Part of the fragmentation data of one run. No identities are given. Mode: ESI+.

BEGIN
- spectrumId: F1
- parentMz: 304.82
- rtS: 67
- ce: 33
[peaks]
m/z = 106.96 height = 0.02
m/z = 136.04 height = 0.07
m/z = 152.98 height = 1.00
END

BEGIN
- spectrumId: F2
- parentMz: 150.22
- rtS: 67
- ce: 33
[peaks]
m/z = 103.95 height = 0.35
m/z = 105.95 height = 0.12
m/z = 121.07 height = 0.06
m/z = 122.08 height = 0.03
m/z = 130.01 height = 0.07
m/z = 131.89 height = 0.81
m/z = 133.01 height = 1.00
m/z = 150.14 height = 0.16
END

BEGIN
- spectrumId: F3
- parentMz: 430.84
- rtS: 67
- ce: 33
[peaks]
m/z = 135.89 height = 0.10
m/z = 149.00 height = 0.24
m/z = 153.07 height = 0.84
m/z = 205.02 height = 0.08
m/z = 278.98 height = 1.00
m/z = 321.04 height = 0.04
m/z = 368.21 height = 0.03
m/z = 393.76 height = 0.03
m/z = 394.38 height = 0.03
m/z = 395.40 height = 0.03
m/z = 411.50 height = 0.08
m/z = 412.48 height = 0.25
m/z = 413.37 height = 0.44
END

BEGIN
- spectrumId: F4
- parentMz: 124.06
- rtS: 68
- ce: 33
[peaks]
m/z = 67.91 height = 0.01
m/z = 105.97 height = 0.01
m/z = 106.85 height = 0.04
m/z = 123.96 height = 1.00
END

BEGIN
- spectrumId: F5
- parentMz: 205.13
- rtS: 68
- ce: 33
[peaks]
m/z = 148.97 height = 0.11
m/z = 169.21 height = 0.10
m/z = 170.03 height = 0.25
m/z = 186.05 height = 0.42
m/z = 187.08 height = 1.00
m/z = 187.98 height = 0.07
END

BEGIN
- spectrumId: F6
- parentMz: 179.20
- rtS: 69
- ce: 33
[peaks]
m/z = 121.93 height = 0.08
m/z = 130.00 height = 0.05
m/z = 148.05 height = 1.00
m/z = 149.01 height = 0.09
m/z = 150.00 height = 0.04
m/z = 162.08 height = 0.05
END

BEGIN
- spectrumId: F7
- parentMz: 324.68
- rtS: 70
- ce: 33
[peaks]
m/z = 97.04 height = 0.37
m/z = 111.99 height = 0.60
m/z = 163.12 height = 1.00
m/z = 223.19 height = 0.21
m/z = 264.03 height = 0.25
m/z = 278.01 height = 0.23
m/z = 279.31 height = 0.31
m/z = 288.40 height = 0.23
m/z = 291.81 height = 0.36
m/z = 293.59 height = 0.29
m/z = 306.06 height = 0.58
m/z = 307.18 height = 1.00
m/z = 308.12 height = 0.63
m/z = 314.18 height = 0.20
END

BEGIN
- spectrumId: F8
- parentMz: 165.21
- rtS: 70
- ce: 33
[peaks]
m/z = 83.90 height = 0.05
m/z = 84.97 height = 0.05
m/z = 105.95 height = 0.22
m/z = 106.94 height = 0.38
m/z = 120.04 height = 0.03
m/z = 120.94 height = 0.11
m/z = 130.83 height = 0.12
m/z = 132.03 height = 0.17
m/z = 133.03 height = 1.00
m/z = 134.10 height = 0.05
END

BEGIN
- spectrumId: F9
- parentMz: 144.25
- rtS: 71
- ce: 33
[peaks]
m/z = 83.97 height = 1.00
m/z = 85.01 height = 0.05
m/z = 97.00 height = 0.04
m/z = 114.99 height = 0.03
m/z = 125.01 height = 0.10
m/z = 126.07 height = 0.04
m/z = 126.93 height = 0.03
m/z = 144.07 height = 0.60
END

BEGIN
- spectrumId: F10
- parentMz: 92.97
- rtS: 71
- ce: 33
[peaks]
m/z = 70.01 height = 0.05
m/z = 74.45 height = 0.04
m/z = 75.08 height = 0.02
m/z = 82.96 height = 0.17
m/z = 92.76 height = 1.00
END

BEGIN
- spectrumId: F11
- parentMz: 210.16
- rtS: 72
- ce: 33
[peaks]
m/z = 175.05 height = 0.05
m/z = 192.86 height = 1.00
END

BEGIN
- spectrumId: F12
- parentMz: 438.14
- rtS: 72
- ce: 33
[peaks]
m/z = 394.14 height = 1.00
END

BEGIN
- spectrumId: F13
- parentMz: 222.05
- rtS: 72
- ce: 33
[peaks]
m/z = 112.86 height = 0.09
m/z = 168.97 height = 0.12
m/z = 186.85 height = 1.00
m/z = 204.03 height = 0.11
m/z = 204.84 height = 0.15
END

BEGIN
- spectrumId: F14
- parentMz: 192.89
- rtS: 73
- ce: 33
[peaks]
m/z = 146.88 height = 0.06
m/z = 175.02 height = 1.00
END

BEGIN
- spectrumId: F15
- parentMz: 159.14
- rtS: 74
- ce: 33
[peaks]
m/z = 118.01 height = 0.02
m/z = 132.14 height = 0.01
m/z = 140.05 height = 0.01
m/z = 142.16 height = 0.01
m/z = 143.91 height = 0.01
m/z = 158.95 height = 1.00
END

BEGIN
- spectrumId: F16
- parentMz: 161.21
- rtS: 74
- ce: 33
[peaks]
m/z = 103.88 height = 0.01
m/z = 119.02 height = 0.01
m/z = 130.12 height = 0.01
m/z = 131.96 height = 0.01
m/z = 133.13 height = 0.01
m/z = 159.18 height = 0.01
m/z = 161.11 height = 1.00
END

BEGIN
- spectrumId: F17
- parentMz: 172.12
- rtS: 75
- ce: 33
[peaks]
m/z = 83.86 height = 1.00
m/z = 85.02 height = 0.03
m/z = 126.03 height = 0.03
m/z = 152.99 height = 0.08
END

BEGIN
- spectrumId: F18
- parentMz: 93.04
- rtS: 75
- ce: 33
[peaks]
m/z = 74.92 height = 0.20
m/z = 75.95 height = 0.01
m/z = 92.97 height = 1.00
END

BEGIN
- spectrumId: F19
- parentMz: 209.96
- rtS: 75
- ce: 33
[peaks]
m/z = 175.09 height = 0.06
m/z = 192.93 height = 1.00
END

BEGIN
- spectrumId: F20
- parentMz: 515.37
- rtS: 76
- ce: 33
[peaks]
m/z = 341.37 height = 0.12
m/z = 432.40 height = 0.10
m/z = 433.37 height = 0.02
m/z = 458.31 height = 0.12
m/z = 459.36 height = 0.03
m/z = 469.44 height = 1.00
m/z = 470.43 height = 0.23
m/z = 472.39 height = 0.03
m/z = 497.42 height = 0.08
END

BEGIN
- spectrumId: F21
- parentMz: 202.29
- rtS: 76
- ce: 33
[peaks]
m/z = 61.83 height = 0.08
m/z = 101.93 height = 1.00
m/z = 102.99 height = 0.03
m/z = 145.97 height = 0.10
END

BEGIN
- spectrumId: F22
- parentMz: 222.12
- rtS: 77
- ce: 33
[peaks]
m/z = 112.88 height = 0.09
m/z = 168.86 height = 0.11
m/z = 186.88 height = 1.00
m/z = 203.91 height = 0.08
m/z = 204.67 height = 0.17
END

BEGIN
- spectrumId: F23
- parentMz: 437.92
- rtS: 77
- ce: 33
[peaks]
m/z = 394.03 height = 1.00
END

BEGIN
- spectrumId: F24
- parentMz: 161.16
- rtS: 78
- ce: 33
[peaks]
m/z = 86.94 height = 0.02
m/z = 106.86 height = 0.07
m/z = 118.01 height = 0.05
m/z = 119.06 height = 0.02
m/z = 129.01 height = 0.01
m/z = 130.04 height = 0.01
m/z = 131.95 height = 0.02
m/z = 142.18 height = 0.01
m/z = 143.08 height = 0.03
m/z = 144.08 height = 0.23
m/z = 145.09 height = 0.02
m/z = 146.04 height = 0.02
m/z = 159.08 height = 0.01
m/z = 161.05 height = 1.00
END

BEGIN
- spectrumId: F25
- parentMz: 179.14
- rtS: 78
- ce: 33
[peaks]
m/z = 120.09 height = 0.04
m/z = 130.01 height = 0.07
m/z = 131.93 height = 1.00
m/z = 132.96 height = 0.09
m/z = 148.11 height = 0.09
m/z = 161.12 height = 0.06
m/z = 162.10 height = 0.05
END

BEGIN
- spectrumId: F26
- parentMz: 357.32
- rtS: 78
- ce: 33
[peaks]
m/z = 131.88 height = 0.06
m/z = 179.01 height = 1.00
m/z = 180.11 height = 0.04
END

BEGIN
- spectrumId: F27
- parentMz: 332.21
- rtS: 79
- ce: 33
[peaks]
m/z = 152.04 height = 0.06
m/z = 170.00 height = 0.08
m/z = 314.21 height = 1.00
m/z = 315.24 height = 0.12
END

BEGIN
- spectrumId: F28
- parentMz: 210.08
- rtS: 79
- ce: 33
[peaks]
m/z = 175.01 height = 0.05
m/z = 192.89 height = 1.00
END

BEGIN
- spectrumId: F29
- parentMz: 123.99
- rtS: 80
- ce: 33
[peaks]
m/z = 106.88 height = 1.00
m/z = 123.98 height = 0.11
END

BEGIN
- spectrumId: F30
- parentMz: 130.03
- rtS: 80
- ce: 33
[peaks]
m/z = 83.88 height = 1.00
m/z = 102.07 height = 0.02
m/z = 110.92 height = 0.02
m/z = 129.85 height = 0.66
END

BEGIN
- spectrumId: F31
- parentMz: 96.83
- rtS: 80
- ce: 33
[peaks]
m/z = 95.95 height = 0.30
m/z = 96.96 height = 1.00
END

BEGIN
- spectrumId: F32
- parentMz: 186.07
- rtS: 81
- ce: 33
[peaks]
m/z = 139.96 height = 0.23
m/z = 168.85 height = 1.00
END

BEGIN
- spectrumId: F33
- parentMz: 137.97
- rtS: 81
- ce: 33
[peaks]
m/z = 120.94 height = 1.00
END

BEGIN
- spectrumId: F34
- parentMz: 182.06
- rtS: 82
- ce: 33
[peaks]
m/z = 134.03 height = 0.04
m/z = 135.24 height = 0.03
m/z = 136.03 height = 0.21
m/z = 165.01 height = 1.00
END

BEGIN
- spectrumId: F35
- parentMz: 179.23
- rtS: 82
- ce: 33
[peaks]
m/z = 119.97 height = 0.04
m/z = 130.07 height = 0.07
m/z = 131.91 height = 1.00
m/z = 133.01 height = 0.11
m/z = 147.98 height = 0.07
m/z = 160.93 height = 0.07
m/z = 162.04 height = 0.05
END

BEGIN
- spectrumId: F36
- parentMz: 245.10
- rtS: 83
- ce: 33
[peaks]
m/z = 112.91 height = 1.00
END

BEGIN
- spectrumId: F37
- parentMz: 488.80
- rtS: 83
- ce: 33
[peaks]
m/z = 245.01 height = 1.00
m/z = 472.59 height = 0.04
END

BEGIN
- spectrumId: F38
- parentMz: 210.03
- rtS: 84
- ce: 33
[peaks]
m/z = 174.92 height = 0.07
m/z = 177.95 height = 0.03
m/z = 192.98 height = 1.00
END

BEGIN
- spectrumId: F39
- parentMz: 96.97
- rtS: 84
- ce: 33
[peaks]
m/z = 54.93 height = 0.01
m/z = 68.07 height = 0.01
m/z = 96.84 height = 1.00
END

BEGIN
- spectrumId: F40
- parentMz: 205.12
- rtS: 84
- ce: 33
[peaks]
m/z = 148.93 height = 0.14
m/z = 159.92 height = 0.03
m/z = 168.91 height = 0.09
m/z = 169.96 height = 0.30
m/z = 174.17 height = 0.04
m/z = 186.05 height = 0.44
m/z = 187.08 height = 1.00
m/z = 188.00 height = 0.09
END

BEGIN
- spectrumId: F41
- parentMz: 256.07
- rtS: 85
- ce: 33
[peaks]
m/z = 238.88 height = 1.00
END

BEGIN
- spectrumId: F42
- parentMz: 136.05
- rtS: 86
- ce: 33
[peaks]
m/z = 88.96 height = 0.11
m/z = 107.02 height = 0.03
m/z = 119.02 height = 1.00
m/z = 135.91 height = 0.32
END

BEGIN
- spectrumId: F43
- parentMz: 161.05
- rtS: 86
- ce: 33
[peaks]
m/z = 105.90 height = 0.04
m/z = 107.04 height = 0.28
m/z = 117.89 height = 0.03
m/z = 120.06 height = 0.03
m/z = 128.90 height = 0.03
m/z = 129.96 height = 0.05
m/z = 131.96 height = 0.07
m/z = 133.06 height = 0.03
m/z = 142.06 height = 0.04
m/z = 143.04 height = 0.09
m/z = 144.02 height = 1.00
m/z = 146.05 height = 0.02
m/z = 161.08 height = 0.10
END

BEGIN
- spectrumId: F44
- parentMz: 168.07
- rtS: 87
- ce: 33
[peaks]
m/z = 109.13 height = 0.02
m/z = 121.06 height = 0.10
m/z = 122.01 height = 0.24
m/z = 123.09 height = 0.04
m/z = 126.02 height = 0.41
m/z = 134.91 height = 0.15
m/z = 135.95 height = 0.02
m/z = 139.04 height = 0.03
m/z = 139.97 height = 0.05
m/z = 149.03 height = 0.10
m/z = 150.01 height = 0.21
m/z = 151.00 height = 1.00
m/z = 152.10 height = 0.06
m/z = 168.16 height = 0.15
END

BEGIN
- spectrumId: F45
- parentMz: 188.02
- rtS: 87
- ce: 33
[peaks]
m/z = 169.99 height = 1.00
END

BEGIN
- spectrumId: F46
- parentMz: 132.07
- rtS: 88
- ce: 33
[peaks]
m/z = 85.98 height = 1.00
m/z = 132.01 height = 0.05
END

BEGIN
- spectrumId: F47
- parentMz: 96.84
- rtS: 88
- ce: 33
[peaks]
m/z = 95.92 height = 0.51
m/z = 96.93 height = 1.00
END

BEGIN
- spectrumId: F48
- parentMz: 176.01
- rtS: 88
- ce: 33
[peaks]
m/z = 129.94 height = 1.00
m/z = 158.09 height = 0.03
END

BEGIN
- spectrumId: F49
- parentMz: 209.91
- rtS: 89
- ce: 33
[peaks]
m/z = 174.98 height = 0.08
m/z = 177.91 height = 0.06
m/z = 191.20 height = 0.02
m/z = 192.94 height = 1.00
END

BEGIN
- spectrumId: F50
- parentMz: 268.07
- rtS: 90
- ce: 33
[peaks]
m/z = 135.91 height = 1.00
m/z = 136.99 height = 0.02
m/z = 150.01 height = 0.05
END

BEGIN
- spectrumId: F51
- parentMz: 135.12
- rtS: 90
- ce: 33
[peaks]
m/z = 88.96 height = 1.00
m/z = 134.97 height = 0.05
END

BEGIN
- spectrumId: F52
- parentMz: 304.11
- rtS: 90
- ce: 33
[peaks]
m/z = 133.07 height = 0.09
m/z = 135.03 height = 0.30
m/z = 136.11 height = 0.02
m/z = 199.10 height = 0.24
m/z = 260.09 height = 0.04
m/z = 285.27 height = 0.12
m/z = 286.35 height = 0.31
m/z = 286.96 height = 1.00
END

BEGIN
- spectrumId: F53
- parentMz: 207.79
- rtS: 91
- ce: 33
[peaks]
m/z = 88.97 height = 0.38
m/z = 133.07 height = 0.07
m/z = 134.14 height = 0.05
m/z = 134.94 height = 1.00
m/z = 146.13 height = 0.24
m/z = 147.07 height = 0.05
m/z = 149.09 height = 0.13
m/z = 151.04 height = 0.04
m/z = 161.06 height = 0.04
m/z = 174.77 height = 0.05
m/z = 176.09 height = 0.12
m/z = 189.03 height = 0.59
m/z = 190.05 height = 0.15
m/z = 190.93 height = 0.08
END

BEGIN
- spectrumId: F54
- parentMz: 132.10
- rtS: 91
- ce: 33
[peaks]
m/z = 85.97 height = 1.00
m/z = 131.93 height = 0.04
END

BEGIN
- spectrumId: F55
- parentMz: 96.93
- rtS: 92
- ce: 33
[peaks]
m/z = 54.86 height = 0.02
m/z = 96.96 height = 1.00
END

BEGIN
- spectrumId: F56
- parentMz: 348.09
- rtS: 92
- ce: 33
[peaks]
m/z = 118.91 height = 0.04
m/z = 135.95 height = 1.00
m/z = 137.08 height = 0.04
m/z = 151.91 height = 0.03
m/z = 152.92 height = 0.03
m/z = 268.25 height = 0.05
m/z = 330.21 height = 0.30
m/z = 331.24 height = 0.03
END

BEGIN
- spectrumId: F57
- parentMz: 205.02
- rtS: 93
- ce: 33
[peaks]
m/z = 132.18 height = 0.03
m/z = 149.01 height = 0.10
m/z = 168.87 height = 0.09
m/z = 170.08 height = 0.33
m/z = 186.14 height = 0.54
m/z = 187.15 height = 1.00
m/z = 188.12 height = 0.06
END

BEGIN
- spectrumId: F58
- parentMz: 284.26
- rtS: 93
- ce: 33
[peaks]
m/z = 151.98 height = 1.00
END

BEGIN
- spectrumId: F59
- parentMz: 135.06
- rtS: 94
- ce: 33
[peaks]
m/z = 88.90 height = 1.00
m/z = 135.14 height = 0.06
END

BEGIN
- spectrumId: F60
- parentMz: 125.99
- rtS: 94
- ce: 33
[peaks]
m/z = 108.96 height = 1.00
m/z = 125.88 height = 0.09
END

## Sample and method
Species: Nicotiana tabacum
Material: leaf
Method: LC-MS positive ion mode, Thermo LTQ
Strain: White Burley
Dataset: M-CMV infected Nicotiana tabacum
